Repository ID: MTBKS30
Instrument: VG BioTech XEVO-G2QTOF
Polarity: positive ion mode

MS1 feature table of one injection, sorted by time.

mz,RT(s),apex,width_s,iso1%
184.980,389,1.9e2,3,-
618.301,389,1.7e2,2,-
591.210,389,1.5e2,4,-
693.363,389,1.4e2,4,-
541.207,389,2.6e2,3,-
185.154,389,2.1e2,8,-
293.213,389,1.5e2,6,-
505.226,390,2.0e2,6,-
419.254,390,1.7e2,4,-
167.142,390,1.5e2,7,-
443.318,390,4.9e2,4,35
444.315,390,2.0e2,4,-
554.259,391,3.3e2,2,-
295.230,391,2.1e2,4,-
419.266,391,1.6e2,4,-
186.985,391,1.5e2,4,-
183.136,391,1.3e2,2,-
153.126,391,2.4e2,16,-
527.190,391,2.3e2,2,-
470.286,391,1.6e2,3,-
143.041,391,1.6e2,2,-
609.164,391,1.3e2,1,-
443.311,392,3.5e2,1,-
130.007,392,3.3e2,12,-
541.220,392,2.1e2,1,-
491.226,392,1.5e2,2,-
197.155,392,1.4e2,6,-
223.168,392,1.3e2,2,-
169.979,392,1.5e2,2,-
135.113,392,1.2e2,2,-
618.311,392,3.4e2,1,-
470.298,392,2.2e2,1,-
509.195,392,1.4e2,2,-
566.221,392,2.3e2,2,-
182.984,392,1.4e2,2,-
186.956,393,2.2e2,7,-
89.506,393,1.9e2,1,-
147.930,393,1.6e2,14,-
90.505,393,3.5e2,2,-
188.958,393,2.0e2,3,-
102.032,393,1.4e2,4,-
491.219,393,1.4e2,2,-
295.224,393,1.9e2,1,-
130.961,393,1.2e2,2,-
171.147,393,2.2e2,1,-
184.984,393,3.5e2,12,-
156.991,393,1.4e2,1,-
171.993,393,1.3e2,2,-
182.960,393,1.2e2,2,-
111.521,394,2.8e2,2,-
707.369,394,1.2e2,2,-
130.966,394,2.1e2,3,-
355.099,394,1.8e2,1,-
112.519,394,1.4e2,7,-
128.955,394,1.5e2,3,-
156.987,394,1.3e2,4,-
163.041,395,3.6e2,7,-
113.016,395,2.4e2,6,-
449.106,395,2.0e2,9,-
184.989,395,1.9e2,9,-
707.358,395,1.9e2,3,-
324.099,397,3.0e2,6,-
547.161,397,2.9e2,4,-
618.311,397,2.7e2,4,-
546.161,397,2.4e2,4,-
531.211,397,2.0e2,5,-
451.201,397,1.8e2,5,-
475.171,398,3.8e2,3,-
530.233,398,3.8e2,5,-
1021.412,398,3.1e2,4,-
450.195,398,3.1e2,4,-
324.084,398,2.1e2,5,-
569.226,398,1.6e2,4,-
130.050,398,1.6e2,7,-
536.238,399,4.9e2,3,27
190.957,399,1.4e2,8,-
836.425,400,2.6e2,5,36
355.099,400,1.3e2,5,-
171.149,400,1.2e2,5,-
613.478,401,1.9e2,7,-
504.277,401,1.5e2,2,-
154.990,401,1.2e2,2,-
333.592,402,1.8e2,2,-
184.980,402,2.2e2,4,-
223.989,403,2.2e2,2,-
691.250,403,1.5e2,3,-
153.129,403,2.0e2,6,-
182.961,403,1.6e2,3,-
90.509,405,2.9e2,3,-
128.952,405,1.9e2,4,-
102.013,405,1.7e2,4,-
149.929,405,1.4e2,3,-
91.502,405,1.3e2,5,-
110.021,405,2.9e2,9,-
523.218,405,2.5e2,2,-
139.990,405,1.7e2,3,-
128.948,405,1.6e2,13,-
169.976,405,2.5e2,6,-
547.204,405,2.0e2,3,-
579.179,406,4.5e2,5,31
522.221,406,1.2e2,3,-
293.210,406,2.0e2,3,-
503.194,406,1.5e2,2,-
186.957,406,2.0e2,8,-
585.282,406,1.7e2,2,-
223.985,406,1.5e2,2,-
139.986,407,2.2e2,2,-
503.215,407,3.6e2,5,-
559.250,407,2.8e2,4,-
130.965,407,2.6e2,8,-
580.188,407,2.1e2,1,39
143.041,407,2.1e2,3,-
516.260,407,1.8e2,2,-
160.097,407,1.3e2,3,-
523.210,407,3.3e2,2,-
481.225,407,3.3e2,1,-
111.522,407,2.8e2,8,-
186.979,407,2.0e2,1,-
223.989,407,1.4e2,4,-
441.290,407,1.4e2,3,-
128.949,408,1.6e2,5,-
557.260,408,1.3e2,2,-
516.270,408,1.3e2,1,-
523.218,408,2.8e2,1,-
130.968,408,2.2e2,2,-
182.963,408,1.7e2,3,-
154.990,408,1.5e2,3,-
171.992,408,1.6e2,8,-
293.207,408,1.4e2,5,-
613.488,408,1.3e2,3,-
558.245,408,2.9e2,3,-
537.191,408,1.8e2,3,-
156.993,408,1.5e2,2,-
163.039,409,3.4e2,5,-
521.198,409,1.8e2,4,-
188.956,409,1.7e2,4,-
199.031,409,1.5e2,2,-
140.995,409,1.5e2,3,-
544.288,409,3.2e2,2,-
441.299,409,3.1e2,2,-
182.984,409,1.3e2,4,-
481.223,409,2.3e2,1,-
559.252,409,1.3e2,1,-
113.017,410,1.9e2,4,-
130.011,410,1.6e2,2,-
139.989,410,2.0e2,4,-
295.230,410,1.8e2,7,-
603.165,410,1.4e2,2,38
493.180,410,1.4e2,3,-
567.217,411,3.1e2,1,-
582.242,411,1.4e2,2,-
566.240,411,1.4e2,6,-
158.003,411,4.4e2,17,-
422.254,411,1.7e2,2,-
186.979,411,1.7e2,4,-
148.061,411,1.5e2,7,-
149.930,411,1.5e2,5,-
171.136,411,1.6e2,6,-
195.994,411,1.3e2,4,-
501.192,412,3.0e2,5,-
394.249,412,2.6e2,5,-
94.045,412,1.3e2,7,-
403.231,412,2.4e2,6,-
169.980,412,2.1e2,3,-
188.953,412,1.4e2,4,-
112.518,412,1.3e2,5,-
153.127,412,1.6e2,6,-
211.166,412,1.4e2,4,-
618.306,413,1.3e2,4,-
223.990,413,1.2e2,5,-
423.290,415,4.7e2,4,20
653.334,415,4.6e2,3,-
169.086,415,2.7e2,4,-
130.965,415,2.3e2,6,-
199.131,415,2.1e2,5,-
442.298,415,1.5e2,3,-
1008.292,415,1.2e2,4,-
423.285,415,4.9e2,4,19
184.985,415,3.9e2,14,-
532.325,415,2.9e2,5,-
405.287,415,2.5e2,3,-
469.264,415,1.7e2,3,-
504.306,415,1.7e2,4,-
309.222,415,1.4e2,4,-
90.506,415,2.5e2,1,-
140.996,415,1.7e2,2,-
309.217,415,1.5e2,4,-
171.150,415,1.3e2,2,-
169.976,416,2.8e2,3,-
228.195,416,2.5e2,4,-
741.265,416,2.2e2,3,51
211.171,416,1.6e2,5,-
504.293,416,1.6e2,4,-
654.328,416,1.2e2,3,-
197.153,416,1.4e2,8,-
295.229,416,1.4e2,3,-
110.020,416,2.2e2,6,-
534.218,417,2.5e2,2,-
143.039,417,1.5e2,9,-
147.931,417,1.3e2,3,-
110.022,417,3.0e2,6,-
678.266,417,2.2e2,2,33
211.165,417,1.4e2,4,-
169.971,417,1.2e2,3,-
158.152,418,2.0e2,3,-
149.929,418,1.7e2,3,-
291.197,418,1.7e2,4,-
183.137,418,1.5e2,4,-
153.127,418,2.0e2,4,-
182.987,418,1.8e2,4,-
185.152,418,1.4e2,9,-
509.171,418,1.2e2,2,-
186.954,419,2.1e2,2,-
449.107,419,1.7e2,5,-
533.210,419,4.1e2,2,-
163.036,419,3.1e2,2,-
113.017,419,1.7e2,4,-
295.226,419,1.3e2,3,-
678.254,419,1.2e2,3,-
184.988,419,2.8e2,3,-
171.140,419,1.5e2,2,-
90.505,419,2.6e2,3,-
613.490,419,1.6e2,3,-
128.947,419,1.3e2,2,-
102.013,419,1.2e2,7,-
130.009,420,2.8e2,9,-
677.284,420,2.6e2,2,-
130.053,421,1.2e2,4,-
186.952,421,1.4e2,1,-
163.043,421,1.6e2,3,-
455.278,421,1.2e2,5,-
171.993,421,1.2e2,1,-
675.249,422,4.3e2,2,-
441.304,422,1.7e2,1,-
139.993,422,1.2e2,4,-
184.986,422,2.9e2,7,-
677.251,422,1.8e2,4,-
324.217,422,2.2e2,3,-
171.146,422,1.5e2,3,-
110.022,422,2.0e2,3,-
527.192,422,1.6e2,3,-
176.090,422,1.2e2,4,-
449.103,424,1.6e2,4,-
130.047,424,1.5e2,4,-
521.282,424,1.2e2,3,-
293.211,424,1.7e2,3,-
148.059,425,1.5e2,3,-
94.047,425,1.5e2,1,-
522.256,425,1.3e2,4,-
169.975,425,2.2e2,3,-
102.034,425,1.3e2,2,-
131.536,425,1.2e2,2,-
149.930,425,2.2e2,5,-
147.934,425,1.2e2,3,-
675.264,425,2.9e2,2,-
142.124,425,1.3e2,1,-
158.001,426,4.8e2,2,-
157.995,426,1.4e2,2,-
143.036,426,1.3e2,2,-
111.521,426,3.8e2,6,-
223.990,426,1.9e2,1,-
130.012,426,1.7e2,1,-
186.956,426,1.7e2,6,-
343.234,426,1.4e2,2,-
188.962,427,1.3e2,3,-
185.155,427,1.8e2,2,-
183.139,427,1.7e2,3,-
211.170,427,1.6e2,3,-
197.153,427,1.8e2,2,-
147.116,427,1.6e2,2,-
153.127,427,1.3e2,1,-
199.174,427,1.2e2,2,-
102.012,428,1.4e2,3,-
112.519,428,1.4e2,4,-
163.040,428,3.7e2,7,-
128.953,428,2.2e2,3,-
527.191,428,1.2e2,3,-
224.166,428,1.8e2,4,-
237.185,428,1.3e2,4,-
169.979,428,2.5e2,3,-
190.960,428,1.9e2,2,-
143.040,428,1.8e2,2,-
182.984,428,1.5e2,4,-
130.049,428,1.5e2,4,-
139.988,429,2.6e2,8,-
156.990,429,2.0e2,3,-
675.281,429,1.5e2,2,-
143.037,429,1.8e2,2,-
148.061,429,1.3e2,3,-
449.105,430,2.4e2,2,-
130.004,430,1.4e2,3,-
227.164,430,1.3e2,1,-
188.961,430,2.5e2,1,-
130.965,430,1.6e2,3,-
163.040,430,3.8e2,1,-
186.983,430,1.9e2,3,-
223.990,430,1.8e2,2,-
253.214,430,1.5e2,2,-
293.206,430,1.4e2,3,-
171.995,430,1.3e2,2,-
91.504,430,2.2e2,3,-
149.934,430,1.6e2,1,-
199.169,430,1.4e2,3,-
163.035,431,2.8e2,1,-
295.225,431,1.4e2,2,-
171.149,431,1.4e2,3,-
153.128,431,1.2e2,4,-
188.954,431,1.2e2,2,-
153.132,432,1.7e2,2,-
130.008,432,3.6e2,1,-
156.994,432,1.7e2,3,-
185.152,432,1.6e2,7,-
130.968,432,1.9e2,2,-
190.961,432,1.4e2,4,-
111.521,433,3.1e2,4,-
147.929,433,2.2e2,4,-
449.228,433,1.5e2,3,-
112.520,434,1.7e2,3,-
251.199,434,1.6e2,4,-
295.222,434,1.4e2,3,-
141.982,434,2.2e2,3,-
195.995,434,1.4e2,2,-
186.987,434,1.4e2,4,-
467.253,435,3.9e2,1,-
182.963,435,1.3e2,2,-
467.242,435,3.9e2,4,-
110.020,435,2.4e2,9,-
149.133,435,1.8e2,1,-
102.013,435,1.6e2,3,-
139.983,435,1.3e2,1,-
188.958,435,1.7e2,2,-
171.993,435,1.7e2,4,-
128.948,435,1.4e2,4,-
355.099,435,1.6e2,1,-
509.176,435,1.5e2,3,-
199.174,436,1.7e2,3,-
293.208,436,1.4e2,5,-
186.980,436,1.4e2,8,-
163.039,437,3.4e2,5,-
110.020,437,2.8e2,3,-
468.245,437,1.6e2,3,-
130.967,437,2.7e2,1,-
143.041,437,1.7e2,1,-
223.984,437,1.4e2,3,-
90.504,437,2.7e2,2,-
509.184,437,1.7e2,2,-
171.149,437,1.6e2,1,-
141.983,437,1.5e2,2,-
185.157,438,1.7e2,2,-
176.088,438,1.4e2,2,-
144.982,438,1.4e2,2,-
94.046,438,1.2e2,3,-
158.000,438,3.1e2,2,-
113.018,438,2.4e2,9,-
169.974,438,1.8e2,1,-
140.994,438,1.4e2,2,-
381.078,438,1.3e2,2,-
689.359,438,1.8e2,1,-
211.171,438,1.4e2,2,-
149.931,438,1.3e2,3,-
158.003,439,4.8e2,10,-
171.140,439,1.7e2,6,-
156.989,439,1.4e2,8,-
449.114,439,1.3e2,2,-
228.270,439,1.2e2,4,-
91.503,439,2.2e2,2,-
111.525,439,1.5e2,3,-
141.985,439,1.5e2,4,-
159.964,439,1.4e2,2,-
449.099,439,1.2e2,5,-
190.961,439,1.4e2,2,-
139.988,439,3.6e2,5,-
112.517,439,1.5e2,5,-
139.985,440,2.0e2,2,-
443.323,440,2.1e2,2,-
295.221,440,1.4e2,3,-
148.061,440,1.6e2,6,-
225.187,440,1.2e2,1,-
253.217,440,2.1e2,3,-
251.202,440,1.5e2,2,-
223.986,440,1.5e2,2,-
165.981,440,1.3e2,2,-
293.207,440,1.2e2,2,-
110.020,441,3.6e2,3,-
692.368,441,1.5e2,2,-
91.504,441,1.4e2,4,-
230.246,441,1.2e2,1,-
130.047,441,2.0e2,5,-
443.313,441,1.6e2,4,-
149.928,441,1.2e2,3,-
499.235,441,2.3e2,4,-
269.213,441,1.3e2,2,-
190.957,441,1.3e2,3,-
169.977,441,2.0e2,2,-
90.505,442,2.8e2,6,-
230.251,442,1.3e2,1,-
199.168,442,2.3e2,4,-
130.050,442,2.2e2,2,-
691.362,442,2.0e2,4,-
143.039,442,1.8e2,2,-
